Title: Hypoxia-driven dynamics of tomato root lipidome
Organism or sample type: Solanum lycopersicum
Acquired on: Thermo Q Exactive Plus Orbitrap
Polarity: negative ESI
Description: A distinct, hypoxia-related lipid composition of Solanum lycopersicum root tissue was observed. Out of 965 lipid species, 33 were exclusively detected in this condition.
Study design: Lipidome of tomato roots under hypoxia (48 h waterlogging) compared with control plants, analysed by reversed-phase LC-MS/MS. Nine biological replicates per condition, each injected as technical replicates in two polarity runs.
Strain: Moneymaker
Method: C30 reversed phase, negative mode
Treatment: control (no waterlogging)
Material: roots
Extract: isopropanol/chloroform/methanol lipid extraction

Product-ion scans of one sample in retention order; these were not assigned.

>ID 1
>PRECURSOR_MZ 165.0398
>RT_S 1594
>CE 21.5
m/z  height
149.0083  100.0
165.0398  81.8
121.0279  25.4
139.0912  4.3
68.9648  4.2
150.0091  3.7
117.1536  3.6
117.0145  3.2

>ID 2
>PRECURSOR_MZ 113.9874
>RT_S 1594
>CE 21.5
m/z  height
68.9942  100.0
69.9975  84.4
113.9874  19.6
97.9297  7.1
57.0329  3.6
53.0261  2.4

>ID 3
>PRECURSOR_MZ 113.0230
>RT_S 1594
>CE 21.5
m/z  height
68.9942  100.0
59.0487  1.8

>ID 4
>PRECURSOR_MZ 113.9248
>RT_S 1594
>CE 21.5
m/z  height
68.9942  100.0
69.9975  94.8
113.9248  58.3
97.9296  7.5
59.0485  4.8
57.0329  3.5

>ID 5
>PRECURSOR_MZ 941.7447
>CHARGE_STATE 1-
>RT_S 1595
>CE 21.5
m/z  height
339.3248  100.0
437.1954  73.7
690.6598  73.4
120.8430  62.8
702.1727  60.0
646.2806  55.3

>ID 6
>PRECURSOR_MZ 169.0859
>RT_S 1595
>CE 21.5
m/z  height
125.0956  100.0
169.0855  29.2
71.0485  8.0
134.8634  6.1
123.0800  6.0

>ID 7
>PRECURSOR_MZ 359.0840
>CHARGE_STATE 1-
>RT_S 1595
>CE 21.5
m/z  height
91.0206  100.0
353.0040  20.4
342.8260  18.2
217.2162  15.9

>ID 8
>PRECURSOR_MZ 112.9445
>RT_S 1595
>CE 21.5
m/z  height
68.9942  100.0
59.0487  1.9
57.0330  1.2

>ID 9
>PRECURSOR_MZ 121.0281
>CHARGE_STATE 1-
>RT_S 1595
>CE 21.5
m/z  height
121.0280  100.0
107.8961  4.3
94.0283  3.9
64.9634  3.6
76.0408  3.4
51.9197  3.1

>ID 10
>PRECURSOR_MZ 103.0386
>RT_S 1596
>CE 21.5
m/z  height
57.0330  100.0
71.0137  53.5
103.0385  30.6
59.0485  23.0
61.9868  15.2

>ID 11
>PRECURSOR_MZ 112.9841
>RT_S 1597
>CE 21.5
m/z  height
68.9942  100.0
112.9841  9.9
70.1056  2.6
59.0487  1.9

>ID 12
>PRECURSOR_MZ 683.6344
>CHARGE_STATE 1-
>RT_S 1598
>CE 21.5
m/z  height
683.6346  100.0
639.6411  6.1
75.9614  5.5
75.9568  1.4
424.9088  0.8
304.0384  0.8
493.7091  0.7
89.0924  0.7
597.6884  0.7
78.9403  0.6

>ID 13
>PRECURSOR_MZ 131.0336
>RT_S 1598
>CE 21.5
m/z  height
87.0438  100.0
113.9248  65.4
131.0338  51.3
85.0644  34.4
99.9243  25.3
52.9938  16.4

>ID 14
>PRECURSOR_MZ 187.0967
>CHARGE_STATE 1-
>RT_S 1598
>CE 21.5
m/z  height
187.0966  100.0
125.0955  47.2
159.8927  10.4
143.8977  10.1
158.8919  8.6
142.8970  7.5
169.0856  3.5
88.8605  2.9
115.9189  2.6
142.0239  2.6

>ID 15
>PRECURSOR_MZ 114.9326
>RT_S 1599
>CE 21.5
m/z  height
114.9325  100.0
68.9941  89.8
99.9240  36.2
97.9300  8.3
53.9843  4.7

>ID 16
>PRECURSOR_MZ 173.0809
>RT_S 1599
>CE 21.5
m/z  height
173.0809  100.0
111.0801  71.4
59.0122  12.1
145.0345  7.9
129.0903  7.6
129.8783  7.0
76.8913  5.2
91.9098  5.1

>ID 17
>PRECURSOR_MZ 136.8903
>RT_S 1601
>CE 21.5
m/z  height
136.8904  100.0
93.0330  10.3
93.0441  7.6
66.0496  2.7

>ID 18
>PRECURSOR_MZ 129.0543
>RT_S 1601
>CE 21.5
m/z  height
71.0292  100.0
71.0250  80.2
85.0280  70.2
63.0754  38.8
71.8969  37.4
61.9287  32.8

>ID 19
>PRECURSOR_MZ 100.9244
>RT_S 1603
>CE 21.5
m/z  height
100.9320  100.0
100.9244  47.5
99.9242  33.3
100.9444  27.5
100.9656  2.3

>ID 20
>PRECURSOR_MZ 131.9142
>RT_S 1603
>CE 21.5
m/z  height
115.9193  100.0
99.9241  10.5
100.9318  3.5
58.0626  2.9

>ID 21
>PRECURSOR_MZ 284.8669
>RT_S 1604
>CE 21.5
m/z  height
252.8768  100.0
112.9841  19.6
223.0281  12.3
158.8895  10.3
223.7546  5.8
239.0592  5.8
234.0206  4.5
64.0974  4.0

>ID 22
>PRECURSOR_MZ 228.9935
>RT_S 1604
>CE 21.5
m/z  height
196.9149  100.0
182.9874  42.1
112.9842  33.6
114.9885  11.7
59.0292  4.7

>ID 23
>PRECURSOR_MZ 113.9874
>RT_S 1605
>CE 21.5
m/z  height
68.9941  100.0
69.9975  95.1
113.9875  18.6
97.9298  5.5
59.0485  3.2
57.0329  2.8

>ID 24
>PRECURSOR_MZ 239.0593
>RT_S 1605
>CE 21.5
m/z  height
223.0277  100.0
195.1379  14.1
239.0602  6.0
206.9411  5.9
125.8707  2.5

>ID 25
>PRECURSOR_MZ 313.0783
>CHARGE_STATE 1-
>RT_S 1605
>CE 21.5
m/z  height
91.0205  100.0
75.0072  12.6
112.9835  4.6
297.0473  4.4
144.9222  4.3
53.9131  3.1
142.0706  2.9
189.7811  2.9

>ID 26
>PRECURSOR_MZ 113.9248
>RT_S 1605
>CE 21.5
m/z  height
68.9942  100.0
69.9975  80.7
113.9247  37.4
59.0486  5.8
97.9293  3.7
70.0788  2.2

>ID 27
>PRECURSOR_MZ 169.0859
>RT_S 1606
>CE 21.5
m/z  height
125.0958  100.0
169.0859  36.9
125.0599  8.1
101.0737  5.2

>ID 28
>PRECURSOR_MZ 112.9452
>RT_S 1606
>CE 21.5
m/z  height
68.9942  100.0
59.0487  1.6
69.9028  1.5

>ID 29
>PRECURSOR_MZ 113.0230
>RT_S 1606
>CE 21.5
m/z  height
68.9942  100.0
59.0487  2.0
57.0331  1.0

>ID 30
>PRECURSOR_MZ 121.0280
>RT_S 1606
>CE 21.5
m/z  height
121.0280  100.0
70.5918  23.4
97.2669  3.4
101.5820  3.1
84.4958  2.8
77.4172  2.8
